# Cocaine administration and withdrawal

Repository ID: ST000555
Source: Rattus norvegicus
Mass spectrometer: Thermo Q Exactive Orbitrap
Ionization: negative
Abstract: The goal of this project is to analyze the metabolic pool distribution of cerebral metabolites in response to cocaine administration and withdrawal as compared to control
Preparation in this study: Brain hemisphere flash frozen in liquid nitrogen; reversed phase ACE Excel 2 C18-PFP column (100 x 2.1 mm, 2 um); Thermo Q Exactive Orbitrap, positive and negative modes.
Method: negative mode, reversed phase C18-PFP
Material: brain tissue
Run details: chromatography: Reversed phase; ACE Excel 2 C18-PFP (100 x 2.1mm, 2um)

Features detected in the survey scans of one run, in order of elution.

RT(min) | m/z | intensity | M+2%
5.07 | 314.4 | 8.5e3 | -
5.07 | 205.2 | 8.4e3 | -
5.07 | 424.5 | 7.4e3 | -
5.07 | 656.2 | 7.3e3 | -
5.07 | 982.6 | 6.8e3 | -
5.07 | 488.8 | 6.7e3 | -
5.07 | 442.6 | 6.4e3 | -
5.07 | 568.2 | 6.1e3 | -
5.08 | 185.1 | 2.5e4 | -
5.08 | 361.1 | 1.5e4 | -
5.08 | 382.5 | 1.3e4 | -
5.08 | 497.3 | 1.1e4 | -
5.08 | 935.1 | 9.9e3 | -
5.08 | 370.4 | 8.9e3 | -
5.08 | 955.3 | 8.7e3 | -
5.08 | 832.5 | 7.5e3 | -
5.08 | 998.8 | 7.1e3 | -
5.08 | 621.2 | 6.7e3 | -
5.08 | 643.4 | 6.5e3 | -
5.08 | 427.3 | 5.8e3 | -
5.09 | 517.3 | 1.7e4 | -
5.09 | 900.8 | 1.6e4 | -
5.09 | 325.3 | 1.3e4 | -
5.09 | 678.2 | 6.6e3 | -
5.09 | 569.7 | 6.4e3 | -
5.09 | 428.5 | 6.1e3 | -
5.10 | 209.2 | 2.1e4 | -
5.10 | 479.3 | 1.4e4 | -
5.10 | 401.1 | 1.1e4 | -
5.10 | 412.3 | 9.7e3 | -
5.10 | 633.3 | 8.1e3 | -
5.10 | 869.6 | 7.6e3 | -
5.10 | 808.6 | 7.2e3 | -
5.10 | 245.2 | 1.0e4 | -
5.10 | 609.1 | 6.8e3 | -
5.10 | 502.3 | 6.6e3 | -
5.10 | 598.4 | 5.9e3 | -
5.11 | 827.4 | 1.2e4 | -
5.11 | 367.3 | 7.8e3 | -
5.11 | 499.3 | 7.6e3 | -
5.11 | 334.4 | 6.6e3 | -
5.11 | 942.2 | 6.5e3 | -
5.11 | 798.9 | 6.1e3 | -
5.11 | 919.4 | 5.8e3 | -
5.11 | 626.2 | 5.8e3 | -
5.12 | 301.1 | 2.3e4 | -
5.12 | 957.1 | 1.4e4 | -
5.12 | 526.9 | 1.0e4 | -
5.12 | 432.3 | 9.0e3 | -
5.12 | 611.4 | 7.0e3 | -
5.12 | 800.8 | 6.8e3 | -
5.12 | 702.5 | 6.6e3 | -
5.12 | 463.3 | 2.2e4 | -
5.12 | 329.3 | 2.1e4 | -
5.12 | 703.2 | 2.0e4 | -
5.12 | 335.3 | 1.5e4 | -
5.12 | 958.5 | 1.5e4 | -
5.12 | 294.4 | 1.1e4 | -
5.12 | 722.9 | 7.7e3 | -
5.12 | 431.5 | 7.5e3 | -
5.12 | 709.3 | 7.4e3 | -
5.12 | 470.3 | 7.3e3 | -
5.12 | 286.8 | 7.2e3 | -
5.12 | 363.3 | 7.1e3 | -
5.12 | 300.4 | 7.0e3 | -
5.12 | 425.3 | 7.0e3 | -
5.12 | 536.2 | 6.8e3 | -
5.12 | 762.1 | 6.7e3 | -
5.12 | 941.2 | 6.1e3 | -
5.13 | 392.4 | 2.6e4 | -
5.13 | 975.3 | 9.0e3 | -
5.13 | 974.1 | 8.4e3 | -
5.13 | 540.5 | 8.4e3 | -
5.13 | 677.0 | 8.3e3 | -
5.13 | 739.4 | 7.8e3 | -
5.13 | 443.4 | 6.8e3 | -
5.13 | 488.4 | 6.6e3 | -
5.13 | 890.6 | 6.4e3 | -
5.14 | 740.5 | 3.0e4 | -
5.14 | 290.2 | 2.6e4 | -
5.14 | 229.1 | 1.9e4 | -
5.14 | 701.1 | 1.8e4 | -
5.14 | 498.4 | 1.6e4 | -
5.14 | 337.2 | 1.5e4 | -
5.14 | 430.2 | 1.4e4 | -
5.14 | 952.3 | 1.1e4 | -
5.14 | 997.3 | 1.0e4 | -
5.14 | 93.0 | 9.7e3 | -
5.14 | 460.4 | 8.4e3 | -
5.14 | 785.9 | 8.2e3 | -
5.14 | 972.6 | 7.7e3 | -
5.14 | 418.4 | 7.0e3 | -
5.14 | 362.3 | 6.8e3 | -
5.14 | 572.6 | 5.9e3 | -
5.14 | 302.2 | 5.8e3 | -
5.14 | 448.4 | 3.3e4 | 20
5.14 | 493.1 | 1.3e4 | -
5.14 | 537.5 | 9.6e3 | -
5.14 | 862.7 | 9.2e3 | -
5.14 | 777.0 | 8.5e3 | -
5.14 | 715.3 | 8.1e3 | -
5.14 | 743.3 | 7.4e3 | -
5.14 | 539.5 | 6.7e3 | -
5.14 | 719.4 | 6.7e3 | -
5.14 | 840.2 | 6.5e3 | -
5.14 | 565.6 | 6.0e3 | -
5.14 | 504.4 | 5.7e3 | -
5.15 | 235.2 | 1.8e4 | -
5.15 | 157.2 | 1.5e4 | -
5.15 | 784.5 | 1.0e4 | -
5.15 | 304.3 | 1.0e4 | -
5.15 | 489.2 | 9.8e3 | -
5.15 | 514.2 | 9.5e3 | -
5.15 | 515.2 | 8.3e3 | -
5.15 | 580.5 | 7.9e3 | -
5.15 | 859.4 | 7.1e3 | -
5.15 | 563.3 | 7.0e3 | -
5.15 | 772.1 | 6.2e3 | -
5.15 | 236.4 | 5.8e3 | -
5.16 | 319.3 | 3.5e4 | -
5.16 | 457.2 | 2.9e4 | -
5.16 | 402.2 | 2.7e4 | -
5.16 | 820.4 | 1.9e4 | -
5.16 | 475.2 | 1.8e4 | -
5.16 | 320.3 | 1.3e4 | -
5.16 | 416.2 | 1.3e4 | -
5.16 | 101.0 | 9.5e3 | -
5.16 | 393.2 | 9.4e3 | -
5.16 | 978.2 | 9.4e3 | -
5.16 | 435.3 | 6.5e3 | -
5.16 | 632.1 | 6.4e3 | -
5.16 | 911.4 | 5.9e3 | -
5.16 | 614.5 | 5.9e3 | -
5.16 | 998.2 | 5.8e3 | -
5.16 | 555.2 | 5.8e3 | -
5.16 | 398.3 | 3.3e4 | -
5.16 | 446.5 | 2.2e4 | -
5.16 | 203.2 | 2.0e4 | -
5.16 | 774.3 | 1.5e4 | -
5.16 | 115.0 | 1.4e4 | -
5.16 | 353.0 | 1.4e4 | -
5.16 | 360.2 | 1.4e4 | -
5.16 | 722.0 | 1.2e4 | -
5.16 | 341.3 | 1.1e4 | -
5.16 | 818.2 | 1.0e4 | -
5.16 | 754.4 | 8.5e3 | -
5.16 | 738.7 | 8.3e3 | -
5.16 | 420.8 | 8.1e3 | -
5.16 | 892.6 | 7.9e3 | -
5.16 | 629.2 | 7.9e3 | -
5.16 | 967.2 | 7.7e3 | -
5.16 | 540.8 | 7.1e3 | -
5.16 | 803.3 | 7.0e3 | -
5.16 | 579.5 | 7.0e3 | -
5.16 | 732.0 | 7.0e3 | -
5.16 | 434.4 | 6.8e3 | -
5.16 | 516.3 | 6.8e3 | -
5.16 | 885.5 | 6.7e3 | -
5.16 | 665.4 | 6.6e3 | -
5.16 | 568.1 | 6.5e3 | -
5.16 | 410.4 | 6.2e3 | -
5.17 | 834.6 | 3.5e4 | -
5.17 | 965.5 | 2.0e4 | -
5.17 | 459.2 | 1.3e4 | -
5.17 | 433.4 | 1.2e4 | -
5.17 | 763.0 | 1.2e4 | -
5.17 | 506.4 | 1.0e4 | -
5.17 | 825.2 | 9.2e3 | -
5.17 | 918.7 | 8.9e3 | -
5.17 | 741.3 | 8.6e3 | -
5.17 | 510.4 | 6.8e3 | -
5.17 | 426.2 | 6.3e3 | -
5.17 | 691.0 | 6.2e3 | -
5.17 | 509.2 | 5.9e3 | -
5.17 | 180.2 | 5.8e3 | -
5.18 | 867.8 | 3.6e4 | -
5.18 | 863.6 | 2.7e4 | -
5.18 | 705.2 | 2.4e4 | -
5.18 | 781.1 | 2.2e4 | -
5.18 | 363.0 | 2.2e4 | -
5.18 | 944.1 | 1.6e4 | -
5.18 | 427.4 | 1.5e4 | -
5.18 | 766.3 | 1.4e4 | -
5.18 | 385.2 | 1.4e4 | -
5.18 | 727.3 | 1.4e4 | -
5.18 | 576.4 | 1.0e4 | -
5.18 | 920.3 | 9.9e3 | -
5.18 | 292.3 | 9.8e3 | -
5.18 | 748.5 | 9.0e3 | -
5.18 | 759.0 | 7.6e3 | -
5.18 | 733.5 | 7.2e3 | -
5.18 | 623.2 | 5.9e3 | -
5.18 | 390.2 | 5.6e3 | -
5.18 | 900.1 | 3.7e4 | -
5.18 | 913.7 | 3.5e4 | -
5.18 | 263.2 | 2.5e4 | -
5.18 | 939.2 | 1.8e4 | -
5.18 | 359.3 | 1.7e4 | -
5.18 | 266.3 | 1.2e4 | -
5.18 | 513.2 | 9.1e3 | -
